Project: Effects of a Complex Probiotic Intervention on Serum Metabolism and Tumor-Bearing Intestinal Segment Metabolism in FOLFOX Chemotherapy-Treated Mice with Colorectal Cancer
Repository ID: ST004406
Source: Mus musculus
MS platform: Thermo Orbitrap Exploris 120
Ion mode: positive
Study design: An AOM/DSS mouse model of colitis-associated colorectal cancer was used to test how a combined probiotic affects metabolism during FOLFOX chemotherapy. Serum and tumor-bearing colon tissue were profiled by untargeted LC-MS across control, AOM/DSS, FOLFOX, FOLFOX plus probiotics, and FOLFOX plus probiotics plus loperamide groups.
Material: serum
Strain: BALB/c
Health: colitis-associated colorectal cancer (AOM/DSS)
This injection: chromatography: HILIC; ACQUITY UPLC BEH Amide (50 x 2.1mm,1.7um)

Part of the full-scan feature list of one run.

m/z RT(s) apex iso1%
400.342 96 5.1e6 27
102.128 97 3.2e6 -
813.684 97 7.4e7 51
811.668 97 3.0e7 52
90.410 97 3.5e6 -
799.668 98 8.1e6 51
194.081 102 8.6e6 11
81.290 102 4.0e6 -
785.652 103 1.5e7 50
757.621 103 1.3e7 48
759.636 103 1.2e7 46
787.666 103 8.0e6 43
727.572 103 7.9e6 46
783.637 103 7.1e6 56
745.622 103 6.8e6 40
758.569 103 6.3e6 43
755.605 103 5.2e6 49
786.600 103 4.4e6 44
372.311 103 4.3e6 24
370.295 103 3.3e6 25
743.606 103 3.3e6 38
731.605 104 1.3e8 45
729.590 104 4.9e7 46
753.588 104 4.1e6 40
74.096 104 1.1e7 -
715.575 104 3.1e6 40
717.590 105 1.8e7 45
78.175 106 6.0e7 -
725.556 106 2.6e7 43
741.530 106 2.1e7 44
78.398 106 6.1e6 -
184.073 106 5.9e6 -
703.575 106 1.3e9 43
701.559 106 1.6e8 43
78.287 106 2.6e7 -
77.951 106 8.1e6 -
78.398 106 6.5e6 -
723.542 106 3.4e6 48
689.559 107 9.0e7 41
550.387 107 5.5e6 30
552.402 107 4.7e6 -
76.618 107 4.5e6 -
568.339 108 1.0e8 34
78.175 108 5.1e7 -
675.543 108 2.6e7 42
538.386 108 1.0e7 32
1091.703 108 7.1e6 56
544.339 109 2.2e8 31
608.465 109 1.8e7 36
1067.703 109 1.8e7 58
566.321 109 6.4e6 -
548.372 109 5.7e6 29
582.295 109 4.8e6 29
1088.675 109 3.0e6 -
524.371 110 5.8e8 29
546.354 110 4.2e7 28
1047.734 110 2.4e7 54
562.327 110 1.2e7 24
606.449 110 5.3e6 39
560.312 110 3.4e6 38
522.355 110 2.1e8 27
1043.702 110 4.1e7 53
480.344 110 1.3e7 27
594.450 110 3.6e6 35
1041.683 111 2.1e7 52
580.433 111 1.2e7 34
510.355 112 2.6e7 27
542.321 112 1.7e7 33
558.295 112 1.1e7 29
520.340 112 6.8e8 29
1015.672 112 9.2e7 57
112.050 112 1.3e7 4
466.329 112 5.9e6 26
747.430 112 4.9e6 40
112.853 112 3.5e6 -
578.417 112 3.5e6 43
1005.687 112 3.1e6 -
455.187 112 3.0e6 -
496.340 113 9.9e8 27
991.672 113 7.6e7 54
518.322 113 2.5e7 29
534.295 113 1.5e7 29
502.292 113 1.4e7 32
526.292 113 9.7e6 27
723.430 113 6.6e6 36
464.313 113 4.9e6 29
1021.626 113 3.6e6 50
184.069 113 3.3e6 10
110.186 113 3.0e6 -
1063.672 114 5.3e7 57
1039.671 114 4.5e7 61
552.402 114 3.4e7 32
494.324 114 9.5e6 29
590.321 114 8.9e6 32
606.295 114 5.5e6 43
572.370 114 4.9e6 31
568.339 114 3.8e8 33
538.386 114 6.3e7 30
1019.703 114 6.0e7 63
550.386 114 3.3e7 32
